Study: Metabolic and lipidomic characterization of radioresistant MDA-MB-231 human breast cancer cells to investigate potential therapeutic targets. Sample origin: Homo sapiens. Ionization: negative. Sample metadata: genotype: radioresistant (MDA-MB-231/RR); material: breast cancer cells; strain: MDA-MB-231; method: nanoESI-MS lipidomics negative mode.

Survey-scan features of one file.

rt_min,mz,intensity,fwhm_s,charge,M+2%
1.53,588.2,4.1e3,2,-,-
1.53,631.7,3.5e3,5,-,-
1.53,744.5,3.1e3,5,-,-
1.53,582.1,6.0e3,7,-,-
1.53,598.3,3.6e3,5,-,-
1.53,549.1,3.3e3,9,-,-
1.53,1086.3,3.0e3,5,-,-
1.53,806.7,5.1e3,6,-,-
1.53,750.6,4.3e3,5,-,-
1.53,1069.7,3.2e3,5,-,-
1.53,1013.5,3.1e3,6,-,-
1.53,512.2,3.0e3,2,-,-
1.53,619.1,2.9e3,2,-,-
1.53,567.0,6.3e3,10,-,-
1.53,558.5,5.5e3,3,-,-
1.53,597.1,4.8e3,5,-,-
1.53,1065.0,4.3e3,7,-,-
1.53,511.0,3.9e3,10,-,-
1.53,1092.5,2.9e3,2,1,-
1.53,819.5,5.3e3,8,-,-
1.53,593.4,5.2e3,4,-,-
1.53,806.4,4.6e3,3,-,-
1.53,633.0,4.3e3,6,-,-
1.53,615.5,4.3e3,1,-,-
1.53,600.4,4.0e3,3,-,-
1.53,1042.5,3.7e3,3,-,-
1.54,509.0,5.1e3,5,-,-
1.54,810.7,3.5e3,5,-,-
1.54,763.4,3.0e3,5,-,-
1.54,561.7,6.6e3,2,-,-
1.54,539.0,6.2e3,4,-,-
1.54,607.3,5.6e3,3,-,-
1.54,834.4,4.3e3,4,-,-
1.54,1062.5,3.8e3,4,-,-
1.54,764.5,2.9e3,5,-,-
1.54,863.6,4.6e3,6,-,-
1.54,567.4,4.0e3,4,-,-
1.54,719.7,3.6e3,1,1,-
1.54,552.3,3.5e3,4,-,-
1.54,1056.3,3.5e3,6,-,-
1.54,861.6,3.4e3,4,1,-
1.54,551.5,3.3e3,3,-,-
1.54,765.5,3.3e3,1,-,-
1.54,1061.0,3.2e3,5,-,-
1.54,886.5,6.4e3,4,-,-
1.54,576.2,5.8e3,2,-,-
1.54,1040.4,4.0e3,5,-,-
1.54,1060.6,4.0e3,8,-,-
1.54,1065.6,4.5e3,1,-,-
1.54,579.5,3.4e3,1,-,-
1.55,592.1,6.9e3,7,-,-
1.55,609.3,6.1e3,1,-,-
1.55,719.6,5.7e3,5,-,-
1.55,630.3,4.2e3,8,-,-
1.55,588.2,4.1e3,1,-,-
1.55,642.0,3.9e3,5,-,-
1.55,888.4,3.6e3,4,1,-
1.55,722.5,3.6e3,6,-,-
1.55,1057.0,3.2e3,1,-,-
1.55,581.0,3.8e3,7,-,-
1.55,1036.3,3.4e3,1,-,-
1.55,557.0,4.9e3,4,-,-
1.55,534.2,4.4e3,18,-,-
1.55,628.3,3.3e3,7,-,-
1.55,866.5,3.1e3,6,-,-
1.55,535.4,7.3e3,3,-,-
1.55,748.6,6.5e3,6,1,-
1.55,536.2,6.5e3,5,-,-
1.55,809.1,6.0e3,3,-,-
1.55,785.0,5.9e3,1,-,-
1.55,783.8,5.2e3,5,-,-
1.55,641.1,4.0e3,4,-,-
1.55,623.5,3.3e3,5,-,-
1.55,1059.1,2.9e3,3,-,-
1.56,807.2,7.1e3,3,-,-
1.56,600.0,5.3e3,14,-,-
1.56,631.8,3.9e3,2,-,-
1.56,1012.5,3.9e3,4,-,-
1.56,638.1,3.6e3,2,-,-
1.56,1038.3,3.5e3,6,-,-
1.56,508.3,3.3e3,3,-,-
1.56,536.4,6.7e3,1,-,-
1.56,783.9,4.6e3,4,-,-
1.56,640.0,4.2e3,3,-,-
1.56,762.1,3.3e3,2,-,-
1.56,1069.8,3.2e3,7,-,-
1.56,887.6,6.0e3,6,-,-
1.56,566.7,4.7e3,1,-,-
1.56,748.3,4.5e3,1,-,-
1.56,600.5,3.6e3,1,-,-
1.56,1058.5,3.3e3,4,1,-
1.56,776.6,3.1e3,2,-,-
1.56,583.7,6.2e3,5,-,-
1.56,511.0,4.7e3,10,1,-
1.56,631.4,4.4e3,2,-,-
1.56,534.0,4.0e3,7,-,-
1.56,746.5,3.8e3,5,-,-
1.56,582.9,7.1e3,28,-,-
1.56,861.6,3.9e3,6,-,-
1.56,863.8,3.9e3,1,-,-
1.56,776.5,3.7e3,5,-,-
1.56,1065.3,3.5e3,1,-,-
1.56,1089.2,3.4e3,9,-,-
1.56,790.8,3.1e3,1,-,-
1.57,785.3,7.2e3,1,-,-
1.57,790.4,5.3e3,5,-,-
1.57,886.9,4.2e3,1,-,-
1.57,618.0,3.8e3,8,-,-
1.57,590.9,3.3e3,2,-,-
1.57,533.1,3.1e3,9,-,-
1.57,604.5,3.1e3,2,-,-
1.57,818.5,7.1e3,5,1,-
1.57,750.5,4.4e3,3,1,-
1.57,748.3,4.4e3,1,-,-
1.57,832.9,3.8e3,7,-,-
1.57,637.1,2.9e3,3,-,-
1.57,720.5,3.7e3,9,-,-
1.57,538.6,3.7e3,3,-,-
1.57,844.4,3.4e3,7,-,-
1.57,831.4,3.0e3,1,-,-
1.57,612.7,5.7e3,8,-,-
1.57,632.7,5.3e3,10,-,-
1.57,581.0,5.1e3,9,-,-
1.57,806.5,4.5e3,1,-,-
1.57,588.9,4.3e3,13,-,-
1.57,834.1,4.1e3,3,-,-
1.57,757.7,4.0e3,5,-,-
1.57,1030.0,3.2e3,6,1,-
1.57,635.9,3.0e3,5,-,-
1.57,818.3,5.8e3,6,-,-
1.57,745.6,3.0e3,3,-,-
1.58,559.0,7.1e3,12,-,-
1.58,582.3,6.9e3,14,-,-
1.58,761.3,6.8e3,4,-,-
1.58,789.7,5.6e3,1,-,-
1.58,592.4,5.4e3,3,-,-
1.58,607.5,5.1e3,4,-,-
1.58,591.1,4.2e3,10,-,-
1.58,624.0,3.4e3,3,-,-
1.58,557.7,3.3e3,2,-,-
1.58,1042.3,3.1e3,4,-,-
1.58,638.5,3.0e3,7,-,-
1.58,886.6,7.2e3,5,-,-
1.58,557.0,5.5e3,8,-,-
1.58,631.0,5.1e3,11,-,-
1.58,832.0,4.5e3,4,-,-
1.58,1014.5,3.5e3,8,-,-
1.58,551.3,3.4e3,2,-,-
1.58,1087.4,4.3e3,2,-,-
1.58,557.9,4.0e3,9,-,-
1.58,1043.9,2.9e3,2,-,-
1.58,556.6,4.1e3,5,-,-
1.58,836.4,3.9e3,15,-,-
1.58,1065.4,3.7e3,3,-,-
1.58,636.0,3.0e3,8,-,-
1.58,601.3,3.0e3,3,-,-
1.58,592.9,2.9e3,1,-,-
1.59,580.1,6.0e3,7,-,-
1.59,748.7,5.3e3,1,-,-
1.59,590.4,4.2e3,1,-,-
1.59,1061.5,3.6e3,6,-,-
1.59,766.7,3.4e3,2,-,-
1.59,716.5,3.4e3,4,-,-
1.59,576.5,3.3e3,4,-,-
1.59,1026.6,3.3e3,2,-,-
1.59,836.8,3.3e3,1,-,-
1.59,846.3,3.0e3,3,-,-
1.59,607.5,6.4e3,6,-,-
1.59,595.2,6.3e3,9,-,-
1.59,758.0,5.2e3,12,-,-
1.59,576.1,4.9e3,5,-,-
1.59,1088.4,3.4e3,12,-,-
1.59,1090.4,3.2e3,5,-,-
1.59,578.9,5.2e3,4,-,-
1.59,552.1,4.3e3,6,-,-
1.59,762.5,4.3e3,6,-,-
1.59,538.9,6.2e3,3,-,-
1.59,1043.5,3.0e3,10,-,-
1.59,567.0,6.3e3,10,-,-
1.59,590.1,5.8e3,8,-,-
1.59,575.9,4.8e3,7,-,-
1.59,766.5,4.6e3,9,-,-
1.59,577.6,4.6e3,1,-,-
1.59,1060.6,4.2e3,5,-,-
1.59,888.7,3.8e3,6,1,-
1.59,821.5,3.2e3,1,-,-
1.59,623.2,3.0e3,6,-,-
1.60,835.5,5.0e3,5,-,-
1.60,818.7,4.7e3,1,-,-
1.60,642.0,4.3e3,2,1,-
1.60,773.7,3.6e3,8,-,-
1.60,508.8,3.4e3,2,-,-
1.60,549.5,3.4e3,7,-,-
1.60,654.3,3.3e3,6,-,-
1.60,638.1,3.1e3,1,-,-
1.60,558.5,5.5e3,6,-,-
1.60,600.2,4.5e3,4,-,-
1.60,630.1,3.9e3,10,-,-
1.60,567.5,3.5e3,3,-,-
1.60,864.6,3.2e3,5,-,-
